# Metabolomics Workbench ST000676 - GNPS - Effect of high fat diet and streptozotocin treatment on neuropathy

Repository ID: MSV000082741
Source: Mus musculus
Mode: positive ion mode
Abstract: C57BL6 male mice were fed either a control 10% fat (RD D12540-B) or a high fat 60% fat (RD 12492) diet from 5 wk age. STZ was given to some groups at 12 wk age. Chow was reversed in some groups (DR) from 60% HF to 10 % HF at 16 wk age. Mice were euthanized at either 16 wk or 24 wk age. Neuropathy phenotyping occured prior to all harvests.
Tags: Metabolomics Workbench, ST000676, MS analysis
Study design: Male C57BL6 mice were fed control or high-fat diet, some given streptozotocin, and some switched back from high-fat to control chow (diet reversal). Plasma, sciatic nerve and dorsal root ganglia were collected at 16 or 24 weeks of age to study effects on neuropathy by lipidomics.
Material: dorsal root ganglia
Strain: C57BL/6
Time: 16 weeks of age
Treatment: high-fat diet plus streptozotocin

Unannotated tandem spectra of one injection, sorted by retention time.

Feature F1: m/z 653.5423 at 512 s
**intense [>50%]** 635.6514, 653.5450
**faint [<10%]** 284.2938, 634.6560

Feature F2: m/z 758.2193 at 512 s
**intense [>50%]** 758.2205
**moderate [10-50%]** 281.0482, 503.1033
**faint [<10%]** 147.0639, 207.0312, 221.0837, 266.9953, 295.0999, 326.9629, 341.0173, 355.0707, 415.0312, 429.0900, 475.0134

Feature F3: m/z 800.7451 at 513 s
**intense [>50%]** 522.5927
**moderate [10-50%]** 782.6434
**faint [<10%]** 602.5807, 620.5922, 638.6285, 659.6004, 800.7441

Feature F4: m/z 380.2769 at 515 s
**intense [>50%]** 102.1276
**moderate [10-50%]** 380.2802
**faint [<10%]** 60.0844, 149.0210

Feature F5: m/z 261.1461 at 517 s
**intense [>50%]** 98.9744, 141.0073, 160.0009
**moderate [10-50%]** 159.0384, 200.0543, 201.0508, 226.1839

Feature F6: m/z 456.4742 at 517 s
**intense [>50%]** 400.4116, 456.4726
**moderate [10-50%]** 338.3765

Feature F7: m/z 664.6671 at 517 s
**intense [>50%]** 496.2675, 552.3275, 608.3891, 646.6480, 664.6753
**moderate [10-50%]** 264.2655, 341.3093, 439.1988, 440.1993, 495.2622, 551.3254, 607.4006
**faint [<10%]** 384.1357, 440.2215, 606.6277, 628.6438, 629.5225, 647.5332

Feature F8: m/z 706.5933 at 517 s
**intense [>50%]** 706.5895
**moderate [10-50%]** 407.3148, 409.3343, 601.5197
**faint [<10%]** 59.0629, 184.0762, 263.2397, 265.2531, 355.4124, 573.4837, 591.5638, 629.5516, 630.6011, 630.6310, 689.5598, 689.5863

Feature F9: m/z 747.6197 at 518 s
**intense [>50%]** 184.0755, 355.4108, 356.4133, 630.6057
**moderate [10-50%]** 59.0616, 59.0672, 185.0736, 354.4029, 357.4162, 606.5325, 606.5568, 649.5328, 689.6400

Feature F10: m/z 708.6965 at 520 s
**intense [>50%]** 708.6901
**moderate [10-50%]** 551.3140, 663.4548
**faint [<10%]** 59.0639, 409.3293, 410.3351, 430.2344, 551.3482, 607.3799, 632.6001, 650.6650, 663.4354, 672.6574, 690.6515, 690.6750, 690.7125, 691.4777, 691.5098

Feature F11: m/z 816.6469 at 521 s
**intense [>50%]** 675.6262
**moderate [10-50%]** 184.0724
**faint [<10%]** 654.6638

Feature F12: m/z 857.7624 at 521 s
**intense [>50%]** 839.7132
**moderate [10-50%]** 659.6505, 677.6577
**faint [<10%]** 264.2677, 647.6478, 658.6551, 676.6508

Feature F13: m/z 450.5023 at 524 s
**intense [>50%]** 450.5011
**moderate [10-50%]** 59.0633
**faint [<10%]** 60.0668, 60.0766, 60.0858, 340.3838

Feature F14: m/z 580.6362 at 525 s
**intense [>50%]** 580.6359
**moderate [10-50%]** 301.1422, 302.1435, 548.5770
**faint [<10%]** 522.5652, 562.6296, 563.5780

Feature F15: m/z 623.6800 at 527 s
**intense [>50%]** 536.5762
**moderate [10-50%]** 88.1129, 623.6772

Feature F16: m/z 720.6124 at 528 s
**intense [>50%]** 720.6069
**moderate [10-50%]** 421.3210, 423.3488, 579.5344, 601.5237, 605.5481
**faint [<10%]** 184.0746, 265.2476, 308.2971, 313.2591, 407.3253, 421.3432, 579.5553, 662.6936, 703.5861, 703.6124, 703.6426, 718.2634

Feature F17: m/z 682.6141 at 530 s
**intense [>50%]** 383.3162, 409.3307, 577.5167
**moderate [10-50%]** 665.4620
**faint [<10%]** 664.6616, 665.5746

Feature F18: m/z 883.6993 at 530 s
**intense [>50%]** 872.7094
**moderate [10-50%]** 883.7018
**faint [<10%]** 184.0744, 835.6216

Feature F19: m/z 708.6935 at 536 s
**intense [>50%]** 708.6945
**moderate [10-50%]** 409.3303, 411.3474, 603.5344
**faint [<10%]** 59.0631, 407.3156, 435.3445, 575.5015, 632.6431

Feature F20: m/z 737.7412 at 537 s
**intense [>50%]** 737.7496
**moderate [10-50%]** 88.1131, 632.6348, 650.6359, 720.5328
**faint [<10%]** 179.0034, 264.2673, 432.2730, 432.2893, 436.3481, 437.3648, 439.3575, 579.5381, 602.5234, 604.5164, 677.5400, 702.5825, 720.6088

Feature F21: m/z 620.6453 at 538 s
**intense [>50%]** 562.5873
**moderate [10-50%]** 59.0630, 252.2690, 536.5818, 564.5701, 602.6301, 602.6518, 603.4531, 603.6317
**faint [<10%]** 266.2810, 272.9486, 354.4073, 562.6289, 602.5987

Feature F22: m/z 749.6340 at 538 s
**intense [>50%]** 749.6241
**faint [<10%]** 59.0643, 184.0702, 634.5837, 662.6875, 709.3895, 731.6971

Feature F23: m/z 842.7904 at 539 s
**intense [>50%]** 452.5171
**moderate [10-50%]** 680.6901
**faint [<10%]** 184.0723, 662.6779, 842.7931

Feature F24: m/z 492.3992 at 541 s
**intense [>50%]** 102.1278, 492.4032
**faint [<10%]** 475.2845

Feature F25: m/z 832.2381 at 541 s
**intense [>50%]** 832.2396
**moderate [10-50%]** 355.0714, 690.6431, 691.6482
**faint [<10%]** 184.0736, 221.0866, 281.0527, 415.0390, 429.0769, 429.0931, 503.1052, 577.1448, 647.5947, 670.6458, 689.6419, 815.2120

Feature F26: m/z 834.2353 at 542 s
**intense [>50%]** 834.2399
**faint [<10%]** 184.0714, 221.0837, 281.0539, 283.0468, 355.0717, 356.0652, 357.0709, 429.0799, 431.0674, 504.1079, 533.4304, 535.4370, 577.1340, 649.5297, 649.6076, 747.4805, 747.5063

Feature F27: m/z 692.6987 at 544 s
**intense [>50%]** 413.2650, 414.2687, 577.5208, 692.7015
**moderate [10-50%]** 301.1441, 302.1427
**faint [<10%]** 59.0620, 414.2950

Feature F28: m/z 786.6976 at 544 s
**intense [>50%]** 786.6859
**moderate [10-50%]** 184.0714
**faint [<10%]** 88.1119, 392.2904, 395.3405, 395.3599, 489.3893, 489.4065, 491.4032, 491.4197, 508.5816, 597.4854, 597.5126, 599.5046, 606.6009, 624.6216, 769.6439, 784.2077

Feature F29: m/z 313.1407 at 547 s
**intense [>50%]** 91.0558, 149.0227
**moderate [10-50%]** 205.0834, 313.1360
**faint [<10%]** 184.1149, 239.0755, 281.2485

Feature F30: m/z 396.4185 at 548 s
**intense [>50%]** 272.2966
